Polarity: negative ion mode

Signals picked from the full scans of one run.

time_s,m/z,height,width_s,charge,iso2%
57,343.117,4.5e1,2,-,-
57,491.999,4.5e1,10,-,-
57,559.961,7.0e1,4,-,-
57,895.069,5.4e1,2,-,-
57,997.998,4.7e1,3,-,-
57,113.030,3.1e1,3,-,-
57,694.116,3.1e1,5,-,-
58,650.035,7.1e1,3,-,-
58,511.975,6.2e1,4,-,-
58,586.929,5.7e1,4,-,-
58,1052.030,5.2e1,4,-,-
58,491.989,4.6e1,3,-,-
58,763.208,3.3e1,3,-,-
58,938.037,3.3e1,5,-,-
58,555.995,3.0e1,7,-,-
58,360.723,6.1e1,6,-,-
58,954.025,4.9e1,6,-,-
59,672.921,4.5e1,4,-,-
59,1084.942,4.1e1,2,-,-
59,609.926,6.9e1,5,-,-
60,843.832,5.8e1,4,-,-
60,612.955,5.3e1,7,-,-
60,645.974,2.1e1,5,-,-
61,179.057,3.5e1,6,-,-
61,306.900,1.6e1,4,-,-
61,708.897,4.4e1,5,-,-
61,342.115,3.8e1,4,-,-
61,1048.957,3.5e1,4,-,-
61,567.047,3.2e1,5,-,-
61,549.065,2.7e1,4,-,-
62,195.812,2.5e1,4,-,-
62,422.732,2.3e1,4,-,-
62,617.961,2.3e1,8,-,-
62,1012.040,1.1e1,3,-,-
62,603.004,6.2e1,6,-,-
62,248.850,3.6e1,8,-,-
62,383.778,2.6e1,4,-,-
62,259.022,2.5e1,3,-,-
62,226.803,1.7e1,3,-,-
63,311.951,3.0e1,7,-,-
63,384.777,3.0e1,8,-,-
63,322.862,2.2e1,3,-,-
63,247.852,4.3e1,6,-,-
63,116.016,1.0e1,4,-,-
64,173.011,3.6e1,10,-,-
64,168.895,2.0e1,5,-,-
64,845.787,1.7e1,3,-,-
64,286.813,4.9e1,7,-,-
64,323.893,3.9e1,4,-,-
64,116.932,1.7e1,6,-,-
64,361.969,1.0e1,3,-,-
65,766.812,1.1e1,5,-,-
65,724.825,9.1e0,4,-,-
65,143.001,7.2e1,19,-,-
65,129.024,1.8e1,8,-,-
65,167.024,1.7e1,9,-,-
65,194.936,1.4e1,8,-,-
65,117.018,9.7e0,3,-,-
66,417.954,2.3e1,3,-,-
66,224.884,2.5e1,9,-,-
66,189.013,2.0e1,4,-,-
66,270.840,1.3e1,4,-,-
67,424.024,5.3e1,3,-,-
67,422.739,1.5e1,5,-,-
67,111.012,1.2e1,7,-,-
68,323.897,3.3e1,10,-,-
69,503.166,6.3e1,7,-,-
69,322.863,1.8e1,4,-,-
69,103.923,9.1e0,9,-,-
69,111.008,7.1e0,3,-,-
69,152.901,2.6e1,17,-,-
69,362.008,1.4e1,4,-,-
70,179.050,2.6e1,4,-,-
70,586.930,1.7e1,3,-,-
70,245.051,7.1e0,4,-,-
70,372.053,4.6e1,5,-,-
70,440.040,2.7e1,7,-,-
70,504.180,1.4e1,5,-,-
70,873.013,1.0e1,6,-,-
71,307.088,3.9e1,6,-,-
71,479.961,2.4e1,7,-,-
71,554.948,1.1e1,3,-,-
71,272.096,7.2e1,6,-,-
72,456.962,2.2e1,10,-,-
72,555.986,1.2e1,2,-,-
72,116.930,1.8e1,8,-,-
72,210.088,1.8e1,5,-,-
72,160.008,1.3e1,8,-,-
72,680.990,1.3e1,5,-,-
73,323.904,2.5e1,7,-,-
73,326.915,2.2e1,4,-,-
73,176.032,1.4e1,5,-,-
73,358.994,7.3e1,8,-,-
73,272.092,5.6e1,5,-,-
73,183.016,1.0e1,6,-,-
73,617.999,9.1e0,4,-,-
73,145.019,8.1e0,7,-,-
74,359.998,6.8e1,11,-,-
74,325.912,2.8e1,6,-,-
74,286.807,1.6e1,4,-,-
74,158.947,7.1e0,5,-,-
75,254.083,3.9e1,11,-,-
75,341.111,3.7e1,7,-,-
75,743.153,1.0e1,3,-,-
76,112.990,2.6e1,8,-,-
78,152.899,2.7e1,12,-,-
78,897.037,6.2e1,4,-,-
78,845.063,5.0e1,3,-,-
78,767.075,3.7e1,3,-,-
78,163.063,2.1e1,4,-,-
78,782.044,2.0e1,4,-,-
78,505.975,1.3e1,5,-,-
78,686.904,1.0e1,4,-,-
79,741.148,2.4e1,3,-,-
79,226.892,1.1e1,3,-,-
79,459.969,8.7e0,4,-,-
79,346.063,5.5e1,4,-,-
79,503.165,1.8e1,7,-,-
80,311.946,1.1e1,4,-,-
80,103.922,9.1e0,7,-,-
81,439.050,5.8e1,6,-,-
81,374.053,1.5e1,4,-,-
81,102.952,7.1e0,3,-,-
81,344.042,7.7e1,3,-,-
81,361.995,2.1e1,4,-,-
81,248.857,8.3e0,5,-,-
82,167.025,7.5e1,5,-,-
82,418.015,1.2e1,4,-,-
82,144.963,1.0e1,4,-,-
83,534.956,2.3e1,6,-,-
83,456.956,3.3e1,3,-,-
84,230.955,1.8e1,5,-,-
84,255.088,1.4e1,3,-,-
84,115.007,9.1e0,3,-,-
84,356.997,2.2e1,4,-,-
85,456.968,3.4e1,4,-,-
85,345.041,2.4e1,3,-,-
86,653.107,2.4e1,5,-,-
86,705.031,5.5e1,6,-,-
86,457.969,4.8e1,10,-,-
86,153.070,1.3e1,5,-,-
86,339.076,1.1e1,5,-,-
86,618.971,1.0e1,6,-,-
86,741.986,7.1e0,4,-,-
87,611.146,2.2e1,5,-,-
87,819.053,2.2e1,4,-,-
87,210.091,7.9e1,7,-,-
87,404.055,4.2e1,3,-,-
87,355.000,3.2e1,5,-,-
87,328.057,3.1e1,6,-,-
87,177.035,2.9e1,7,-,-
88,637.121,5.5e1,5,-,-
88,160.009,4.6e1,9,-,-
88,764.038,3.8e1,5,-,-
88,328.067,2.8e1,5,-,-
88,361.995,2.4e1,6,-,-
88,116.929,1.3e1,3,-,-
88,637.128,5.2e1,8,-,-
89,128.038,7.7e1,8,-,-
89,338.074,6.0e1,7,-,-
89,354.066,3.8e1,4,-,-
89,442.007,3.3e1,6,-,-
89,273.092,3.2e1,4,-,-
89,345.047,3.1e1,3,-,-
89,135.061,2.0e1,3,-,-
89,144.052,1.1e1,4,-,-
89,1088.181,9.1e0,5,-,-
89,743.119,3.0e1,7,-,-
89,817.961,1.7e1,4,-,-
89,801.043,1.5e1,3,-,-
90,969.194,4.8e1,6,-,-
90,783.084,4.7e1,5,-,-
90,230.962,2.8e1,5,-,-
90,456.955,2.8e1,3,-,-
90,356.997,2.2e1,2,-,-
90,833.995,1.7e1,5,-,-
90,412.923,1.1e1,3,-,-
90,796.046,7.8e1,7,1,38
90,782.095,3.7e1,7,-,-
90,102.952,7.1e0,6,-,-
91,894.007,3.1e1,7,-,-
91,593.977,1.1e1,5,-,-
92,571.971,6.6e1,12,-,-
92,422.029,2.7e1,6,-,-
92,1099.163,8.0e1,6,-,-
92,111.013,1.3e1,7,-,-
92,931.979,1.2e1,6,-,-
93,1180.174,7.2e1,7,-,-
93,143.001,1.5e1,8,-,-
93,535.966,4.4e1,3,-,-
93,624.882,2.1e1,4,-,-
94,536.967,4.8e1,5,-,-
94,311.945,2.6e1,11,-,-
94,408.997,2.5e1,10,-,-
94,930.005,2.9e1,3,-,-
94,932.993,1.6e1,6,-,-
94,480.013,9.1e0,5,-,-
95,680.985,3.9e1,7,-,-
95,520.007,3.3e1,5,-,-
95,557.969,2.8e1,4,-,-
